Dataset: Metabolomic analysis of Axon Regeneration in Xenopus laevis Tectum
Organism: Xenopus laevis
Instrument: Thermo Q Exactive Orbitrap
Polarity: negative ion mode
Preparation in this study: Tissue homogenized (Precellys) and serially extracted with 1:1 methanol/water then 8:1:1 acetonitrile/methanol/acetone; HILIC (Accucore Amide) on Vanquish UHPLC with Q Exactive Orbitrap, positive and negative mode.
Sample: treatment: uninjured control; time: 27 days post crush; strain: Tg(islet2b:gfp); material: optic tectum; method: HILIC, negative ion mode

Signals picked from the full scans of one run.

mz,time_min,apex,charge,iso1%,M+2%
224.983,3.05,2.8e4,-,-,-
112.982,3.05,2.8e4,-,-,-
148.952,3.05,2.4e4,-,-,-
362.970,3.05,7.6e3,-,-,-
87.730,3.05,4.9e3,-,-,-
394.120,3.05,3.0e3,-,-,-
310.734,3.08,6.8e3,-,-,-
233.827,3.08,6.2e3,-,-,-
162.865,3.08,5.5e3,-,-,-
173.084,3.10,4.8e4,-,-,-
300.097,3.10,1.9e4,-,-,-
132.864,3.10,1.7e4,-,-,-
179.840,3.10,6.9e3,-,-,-
145.941,3.10,5.9e3,-,-,-
207.918,3.10,5.7e3,-,-,-
171.870,3.10,5.7e3,-,-,-
311.956,3.10,3.9e3,-,-,-
142.896,3.12,5.0e4,-,-,-
105.959,3.12,2.2e4,-,-,-
87.728,3.12,4.9e3,-,-,-
266.798,3.12,4.5e3,-,-,-
268.796,3.12,4.0e3,-,-,-
196.852,3.12,3.8e3,-,-,-
257.819,3.13,7.2e4,-,-,-
439.685,3.13,6.9e4,-,-,-
441.682,3.13,6.7e4,-,-,-
443.679,3.13,4.7e4,-,-,-
156.056,3.13,3.8e4,-,-,-
437.688,3.13,3.2e4,-,-,-
259.816,3.13,2.7e4,-,-,-
248.961,3.13,2.6e4,-,-,-
445.676,3.13,1.7e4,-,-,-
129.975,3.13,1.6e4,-,-,-
467.716,3.13,1.6e4,-,-,-
219.090,3.13,1.4e4,-,-,-
300.032,3.13,1.3e4,-,-,-
197.801,3.13,1.3e4,-,-,-
179.841,3.13,1.1e4,-,-,-
413.650,3.13,9.7e3,-,-,-
172.064,3.13,7.5e3,-,-,-
408.180,3.13,7.2e3,-,-,-
208.059,3.13,6.1e3,-,-,-
156.877,3.13,5.9e3,-,-,-
163.907,3.13,5.7e3,-,-,-
395.176,3.13,5.7e3,-,-,-
245.752,3.13,5.3e3,-,-,-
208.826,3.13,5.2e3,-,-,-
211.831,3.13,4.7e3,-,-,-
502.715,3.13,4.4e3,-,-,-
172.109,3.13,4.0e3,-,-,-
233.931,3.13,3.2e3,-,-,-
247.790,3.13,3.2e3,-,-,-
428.122,3.13,3.1e3,-,-,-
237.795,3.17,4.8e3,-,-,-
125.899,3.19,6.7e4,-,-,-
227.794,3.19,6.7e4,-,-,-
170.870,3.19,6.6e4,-,-,-
172.084,3.19,6.1e4,-,-,-
235.926,3.19,5.9e4,-,-,-
142.896,3.19,5.3e4,-,-,-
139.001,3.19,5.2e4,-,-,-
178.815,3.19,4.9e4,-,-,-
176.817,3.19,4.8e4,-,-,-
135.970,3.19,4.5e4,-,-,-
172.867,3.19,4.2e4,-,-,-
125.898,3.19,4.0e4,-,-,-
309.959,3.19,3.8e4,-,-,-
197.803,3.19,3.5e4,-,-,-
189.931,3.19,3.5e4,-,-,-
146.938,3.19,3.4e4,-,-,-
221.852,3.19,3.4e4,-,-,-
172.084,3.19,3.3e4,-,-,-
219.855,3.19,3.2e4,-,-,-
166.832,3.19,3.2e4,-,-,-
164.004,3.19,3.1e4,-,-,-
195.806,3.19,2.9e4,-,-,-
231.932,3.19,2.7e4,-,-,-
182.896,3.19,2.6e4,-,-,-
214.880,3.19,2.6e4,-,-,-
91.004,3.19,2.5e4,-,-,-
172.092,3.19,2.4e4,-,-,-
225.897,3.19,2.3e4,-,-,-
191.855,3.19,2.2e4,-,-,-
127.896,3.19,2.2e4,-,-,-
224.827,3.19,2.1e4,-,-,-
185.865,3.19,2.1e4,-,-,-
192.928,3.19,2.1e4,-,-,-
161.849,3.19,1.9e4,-,-,-
316.948,3.19,1.8e4,-,-,-
215.868,3.19,1.8e4,-,-,-
222.830,3.19,1.7e4,-,-,-
157.862,3.19,1.7e4,-,-,-
239.760,3.19,1.6e4,-,-,-
293.090,3.19,1.5e4,-,-,-
177.844,3.19,1.5e4,-,-,-
179.902,3.19,1.5e4,-,-,-
180.813,3.19,1.5e4,-,-,-
91.004,3.19,1.5e4,-,-,-
126.880,3.19,1.4e4,-,-,-
163.846,3.19,1.4e4,-,-,-
159.859,3.19,1.3e4,-,-,-
202.802,3.19,1.3e4,-,-,-
203.844,3.19,1.3e4,-,-,-
196.947,3.19,1.2e4,-,-,-
275.824,3.19,1.2e4,-,-,-
197.889,3.19,1.2e4,-,-,-
173.094,3.19,1.2e4,-,-,-
229.791,3.19,1.1e4,-,-,-
258.916,3.19,1.1e4,-,-,-
273.827,3.19,1.1e4,-,-,-
194.924,3.19,1.0e4,-,-,-
288.089,3.19,1.0e4,-,-,-
188.933,3.19,1.0e4,-,-,-
141.867,3.19,1.0e4,-,-,-
312.732,3.19,1.0e4,-,-,-
181.860,3.19,9.7e3,-,-,-
195.817,3.19,9.6e3,-,-,-
146.891,3.19,9.6e3,-,-,-
181.837,3.19,9.4e3,-,-,-
230.766,3.19,9.2e3,-,-,-
131.035,3.19,9.2e3,-,-,-
181.899,3.19,9.0e3,-,-,-
232.764,3.19,9.0e3,-,-,-
339.200,3.19,8.9e3,-,-,-
216.877,3.19,8.9e3,-,-,-
217.865,3.19,8.8e3,-,-,-
124.954,3.19,8.6e3,-,-,-
190.004,3.19,8.5e3,-,-,-
204.944,3.19,8.4e3,-,-,-
218.088,3.19,8.3e3,-,-,-
159.878,3.19,7.8e3,-,-,-
154.923,3.19,7.7e3,-,-,-
222.804,3.19,7.7e3,-,-,-
248.887,3.19,7.4e3,-,-,-
182.810,3.19,6.7e3,-,-,-
182.899,3.19,6.6e3,-,-,-
118.930,3.19,6.6e3,-,-,-
296.998,3.19,6.0e3,-,-,-
286.741,3.19,5.9e3,-,-,-
226.824,3.19,4.9e3,-,-,-
141.893,3.19,4.7e3,-,-,-
254.012,3.19,4.7e3,-,-,-
252.014,3.19,4.6e3,-,-,-
214.833,3.19,4.6e3,-,-,-
468.078,3.19,4.4e3,-,-,-
268.061,3.19,4.0e3,-,-,-
315.116,3.19,4.0e3,-,-,-
243.796,3.19,4.0e3,-,-,-
269.746,3.19,3.9e3,-,-,-
348.011,3.19,3.8e3,-,-,-
316.727,3.19,3.7e3,-,-,-
91.026,3.19,3.7e3,-,-,-
237.088,3.19,3.6e3,-,-,-
110.933,3.19,3.5e3,-,-,-
177.865,3.22,4.1e4,-,-,-
259.001,3.22,1.0e4,-,-,-
312.973,3.22,8.3e3,-,-,-
314.729,3.22,7.7e3,-,-,-
245.793,3.22,5.7e3,-,-,-
173.828,3.22,5.6e3,-,-,-
196.811,3.24,5.5e4,-,-,-
194.988,3.24,3.8e4,-,-,-
107.993,3.24,3.7e4,-,-,-
180.899,3.24,3.1e4,-,-,-
153.991,3.24,2.8e4,-,-,-
197.813,3.24,2.6e4,-,-,-
105.959,3.24,2.5e4,-,-,-
197.803,3.24,2.4e4,-,-,-
262.976,3.24,2.4e4,-,-,-
112.982,3.24,1.6e4,-,-,-
98.906,3.24,1.5e4,-,-,-
134.867,3.24,1.4e4,-,-,-
102.956,3.24,1.3e4,-,-,-
139.896,3.24,1.2e4,-,-,-
436.072,3.24,9.8e3,-,-,-
100.904,3.24,8.7e3,-,-,-
88.003,3.24,8.3e3,-,-,-
220.100,3.24,6.3e3,-,-,-
419.085,3.24,5.1e3,-,-,-
213.803,3.24,4.3e3,-,-,-
195.819,3.24,3.9e3,-,-,-
148.906,3.24,3.8e3,-,-,-
326.188,3.24,3.7e3,-,-,-
94.003,3.24,3.2e3,-,-,-
94.964,3.24,3.1e3,-,-,-
112.982,3.26,1.7e4,-,-,-
209.004,3.26,4.6e3,-,-,-
87.732,3.26,4.0e3,-,-,-
245.853,3.26,3.7e3,-,-,-
156.911,3.26,3.0e3,-,-,-
113.017,3.26,3.0e3,-,-,-
144.991,3.29,3.6e4,-,-,-
123.901,3.33,4.8e4,-,-,-
194.988,3.34,2.7e4,-,-,-
181.860,3.34,1.0e4,-,-,-
366.089,3.34,3.1e3,-,-,-
198.808,3.36,4.3e4,-,-,-
144.991,3.36,3.3e4,-,-,-
105.959,3.36,1.5e4,-,-,-
224.803,3.36,1.1e4,-,-,-
512.296,3.36,3.1e3,-,-,-
107.993,3.38,2.5e4,-,-,-
180.972,3.38,2.2e4,-,-,-
102.956,3.38,1.2e4,-,-,-
104.953,3.38,3.7e3,-,-,-
68.994,3.40,5.5e4,-,-,-
296.982,3.40,6.3e3,-,-,-
189.892,3.40,5.3e3,-,-,-
173.084,3.41,6.2e4,-,-,-
190.928,3.41,4.9e4,1,4,-
196.811,3.41,3.9e4,1,4,-
288.088,3.41,4.4e3,-,-,-
180.899,3.43,2.2e4,-,-,-
156.056,3.43,2.1e4,-,-,-
186.001,3.43,2.0e4,-,-,-
199.799,3.43,5.8e3,-,-,-
110.933,3.43,3.1e3,-,-,-
197.803,3.47,1.3e4,-,-,-
195.806,3.47,1.0e4,-,-,-
142.896,3.50,3.8e4,-,-,-
107.993,3.50,2.2e4,-,-,-
105.018,3.50,1.7e4,-,-,-
91.004,3.50,1.3e4,-,-,-
107.985,3.50,3.9e3,-,-,-
91.006,3.50,3.9e3,-,-,-
173.084,3.52,7.3e4,1,12,-
257.819,3.52,6.1e4,-,-,-
255.822,3.52,5.7e4,-,-,-
441.682,3.52,5.2e4,-,-,-
196.811,3.52,5.1e4,-,-,-
443.679,3.52,3.2e4,-,-,-
139.001,3.52,3.0e4,-,-,-
383.158,3.52,2.7e4,-,-,-
172.092,3.52,2.5e4,-,-,-
259.816,3.52,2.4e4,-,-,-
166.832,3.52,2.4e4,-,-,-
437.688,3.52,2.3e4,-,-,-
300.097,3.52,2.2e4,-,-,-
180.973,3.52,1.8e4,-,-,-
132.864,3.52,1.8e4,-,-,-
337.081,3.52,1.4e4,-,-,-
195.806,3.52,1.4e4,-,-,-
321.103,3.52,1.3e4,-,-,-
185.865,3.52,1.2e4,-,-,-
469.713,3.52,1.2e4,-,-,-
248.961,3.52,1.2e4,-,-,-
180.813,3.52,9.4e3,-,-,-
195.816,3.52,9.3e3,-,-,-
257.047,3.52,9.2e3,-,-,-
445.676,3.52,9.2e3,-,-,-
204.944,3.52,8.9e3,-,-,-
118.014,3.52,8.6e3,-,-,-
165.836,3.52,8.3e3,-,-,-
126.880,3.52,8.0e3,-,-,-
158.978,3.52,6.7e3,-,-,-
192.051,3.52,6.6e3,-,-,-
286.089,3.52,5.7e3,-,-,-
288.088,3.52,5.4e3,-,-,-
286.073,3.52,4.5e3,-,-,-
180.923,3.52,4.3e3,-,-,-
789.551,3.52,4.2e3,-,-,-
90.979,3.52,4.1e3,-,-,-
150.941,3.52,4.1e3,-,-,-
212.882,3.52,3.8e3,-,-,-
118.930,3.52,3.6e3,-,-,-
140.912,3.52,3.4e3,-,-,-
68.994,3.53,5.6e4,-,-,-
148.952,3.53,1.4e4,-,-,-
199.810,3.53,4.0e3,-,-,-
87.732,3.53,3.0e3,-,-,-
112.982,3.55,2.0e4,-,-,-
255.822,3.60,7.2e4,-,-,-
158.846,3.60,7.0e4,-,-,-
441.682,3.60,6.9e4,-,-,-
391.189,3.60,5.9e4,1,21,-
439.685,3.60,5.7e4,-,-,-
139.001,3.60,4.8e4,-,-,-
178.815,3.60,4.4e4,-,-,-
176.817,3.60,4.3e4,-,-,-
166.833,3.60,3.9e4,-,-,-
144.991,3.60,3.9e4,1,7,-
443.679,3.60,3.7e4,-,-,-
135.970,3.60,3.5e4,-,-,-
156.056,3.60,3.4e4,1,18,-
345.184,3.60,3.4e4,-,-,-
172.867,3.60,3.3e4,-,-,-
437.688,3.60,2.8e4,-,-,-
191.855,3.60,2.7e4,-,-,-
197.803,3.60,2.6e4,-,-,-
164.004,3.60,2.5e4,-,-,-
221.852,3.60,2.5e4,-,-,-
300.097,3.60,2.5e4,-,-,-
246.125,3.60,2.5e4,-,-,-
107.993,3.60,2.4e4,-,-,-
155.970,3.60,2.4e4,-,-,-
259.817,3.60,2.3e4,-,-,-
146.938,3.60,2.3e4,-,-,-
293.090,3.60,2.0e4,-,-,-
191.000,3.60,1.9e4,-,-,-
201.122,3.60,1.8e4,-,-,-
231.932,3.60,1.8e4,-,-,-
284.081,3.60,1.7e4,-,-,-
214.880,3.60,1.6e4,-,-,-
277.131,3.60,1.6e4,-,-,-
185.865,3.60,1.5e4,-,-,-
445.676,3.60,1.3e4,-,-,-
321.103,3.60,1.3e4,-,-,-
141.867,3.60,1.2e4,-,-,-
469.713,3.60,1.2e4,-,-,-
157.862,3.60,1.1e4,-,-,-
169.873,3.60,1.0e4,-,-,-
180.813,3.60,1.0e4,-,-,-
231.071,3.60,1.0e4,-,-,-
471.710,3.60,1.0e4,-,-,-
423.208,3.60,9.8e3,-,-,-
180.812,3.60,9.7e3,-,-,-
413.650,3.60,9.2e3,-,-,-
188.933,3.60,8.8e3,-,-,-
300.032,3.60,8.6e3,-,-,-
411.654,3.60,8.6e3,-,-,-
159.844,3.60,8.6e3,-,-,-
124.954,3.60,8.3e3,-,-,-
131.035,3.60,8.0e3,-,-,-
157.967,3.60,7.4e3,-,-,-
145.941,3.60,7.4e3,-,-,-
252.014,3.60,7.3e3,-,-,-
144.056,3.60,7.2e3,-,-,-
415.647,3.60,7.0e3,-,-,-
165.836,3.60,6.3e3,-,-,-
232.764,3.60,5.9e3,-,-,-
138.019,3.60,5.8e3,-,-,-
395.176,3.60,5.6e3,-,-,-
161.875,3.60,5.2e3,-,-,-
136.864,3.60,5.1e3,-,-,-
502.715,3.60,4.9e3,-,-,-
265.750,3.60,4.9e3,-,-,-
102.901,3.60,4.4e3,-,-,-
319.979,3.60,4.2e3,-,-,-
419.221,3.60,4.2e3,-,-,-
233.931,3.60,3.2e3,-,-,-
159.869,3.69,7.2e4,-,-,-
148.007,3.69,7.0e4,-,-,-
139.001,3.69,6.1e4,-,-,-
443.679,3.69,5.4e4,-,-,-
142.896,3.69,5.3e4,-,-,-
172.867,3.69,5.0e4,-,-,-
128.959,3.69,5.0e4,-,-,-
345.184,3.69,4.9e4,1,21,-
135.970,3.69,4.1e4,-,-,-
259.817,3.69,3.6e4,-,-,-
180.973,3.69,3.4e4,-,-,-
197.812,3.69,3.4e4,-,-,-
105.959,3.69,3.4e4,-,-,-
437.688,3.69,3.4e4,-,-,-
197.803,3.69,3.2e4,-,-,-
293.090,3.69,3.2e4,-,-,-
221.852,3.69,2.7e4,-,-,-
231.932,3.69,2.5e4,-,-,-
226.801,3.69,2.3e4,-,-,-
192.928,3.69,2.2e4,-,-,-
195.815,3.69,2.1e4,-,-,-
220.814,3.69,2.1e4,-,-,-
239.760,3.69,2.0e4,-,-,-
469.713,3.69,2.0e4,-,-,-
159.845,3.69,1.9e4,-,-,-
180.812,3.69,1.8e4,-,-,-
445.676,3.69,1.7e4,-,-,-
300.032,3.69,1.6e4,-,-,-
467.716,3.69,1.6e4,-,-,-
126.880,3.69,1.5e4,-,-,-
179.841,3.69,1.5e4,-,-,-
159.878,3.69,1.4e4,-,-,-
177.844,3.69,1.3e4,-,-,-
238.093,3.69,1.3e4,-,-,-
102.956,3.69,1.3e4,-,-,-
236.081,3.69,1.3e4,-,-,-
195.805,3.69,1.2e4,-,-,-
199.810,3.69,1.2e4,-,-,-
211.806,3.69,1.1e4,-,-,-
231.071,3.69,1.1e4,-,-,-
188.861,3.69,1.1e4,-,-,-
302.029,3.69,1.1e4,-,-,-
454.677,3.69,1.0e4,-,-,-
210.071,3.69,9.5e3,-,-,-
135.075,3.69,9.1e3,-,-,-
124.954,3.69,8.5e3,-,-,-
508.705,3.69,8.4e3,-,-,-
415.648,3.69,8.4e3,-,-,-
329.132,3.69,8.1e3,-,-,-
131.035,3.69,7.8e3,-,-,-
192.051,3.69,7.7e3,-,-,-
117.020,3.69,7.5e3,-,-,-
264.136,3.69,7.4e3,-,-,-
180.878,3.69,7.3e3,-,-,-
197.799,3.69,7.2e3,-,-,-
456.674,3.69,6.8e3,-,-,-
264.935,3.69,6.7e3,-,-,-
432.583,3.69,6.5e3,-,-,-
115.003,3.69,5.8e3,-,-,-
195.838,3.69,5.8e3,-,-,-
